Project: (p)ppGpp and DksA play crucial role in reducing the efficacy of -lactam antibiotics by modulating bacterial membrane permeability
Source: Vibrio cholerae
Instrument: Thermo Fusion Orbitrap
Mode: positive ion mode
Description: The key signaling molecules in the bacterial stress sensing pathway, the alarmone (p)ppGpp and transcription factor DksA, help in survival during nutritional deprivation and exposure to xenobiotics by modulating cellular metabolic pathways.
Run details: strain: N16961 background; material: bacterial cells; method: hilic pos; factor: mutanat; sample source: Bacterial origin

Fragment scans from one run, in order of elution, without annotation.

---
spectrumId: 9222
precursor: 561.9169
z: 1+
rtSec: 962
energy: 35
peaks:
  176.8757: 100
  219.7554: 62
  150.9449: 61
  67.0911: 60
  51.0522: 59
  331.1324: 57
  143.1640: 55

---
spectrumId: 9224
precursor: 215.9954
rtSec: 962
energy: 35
peaks:
  173.5466: 100
  178.3057: 37
  107.7643: 36
  182.0160: 36
  62.6241: 35
  101.3697: 35
  182.2850: 33
  65.3380: 32
  65.6272: 31

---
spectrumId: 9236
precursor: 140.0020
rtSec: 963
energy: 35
peaks:
  69.0338: 100
  82.7928: 27
  114.7209: 26
  132.4714: 26
  59.3054: 26
  86.6252: 26
  53.0851: 24
  50.2584: 23
  65.4836: 22

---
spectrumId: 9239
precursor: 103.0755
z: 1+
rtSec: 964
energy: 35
peaks:
  86.0971: 100
  54.6670: 82
  82.3124: 80
  75.7486: 74
  90.8203: 73
  87.2358: 71
  88.2148: 67
  77.3547: 66
  70.2643: 63
  71.3804: 61

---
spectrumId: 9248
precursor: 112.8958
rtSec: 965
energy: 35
peaks:
  92.0741: 100
  94.0504: 97
  106.9659: 96
  63.0011: 86

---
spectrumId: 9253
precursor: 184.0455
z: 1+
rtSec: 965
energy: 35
peaks:
  119.0196: 100
  101.0087: 42
  120.0199: 17
  129.8321: 15

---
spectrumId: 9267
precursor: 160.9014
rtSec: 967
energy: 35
peaks:
  160.9016: 100
  59.6566: 73
  70.1769: 68
  109.9006: 67
  110.3340: 65

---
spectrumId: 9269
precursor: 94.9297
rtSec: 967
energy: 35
peaks:
  87.2071: 100

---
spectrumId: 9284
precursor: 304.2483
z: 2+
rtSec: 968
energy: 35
peaks:
  111.1174: 100
  69.0703: 68
  199.1699: 22
  112.8960: 8
  83.0857: 5
  55.0546: 5
  71.0496: 5
  242.4968: 4

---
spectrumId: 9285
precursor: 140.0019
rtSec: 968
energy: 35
peaks:
  69.0338: 100
  109.9314: 24
  59.0319: 23
  71.9237: 23

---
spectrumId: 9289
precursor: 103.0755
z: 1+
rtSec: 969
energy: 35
peaks:
  86.0967: 100
  78.3596: 82
  85.4321: 78

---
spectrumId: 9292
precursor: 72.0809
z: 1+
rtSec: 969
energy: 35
peaks:
  72.0810: 100
  62.2776: 34
  57.1438: 32
  69.8214: 31
  58.9341: 30
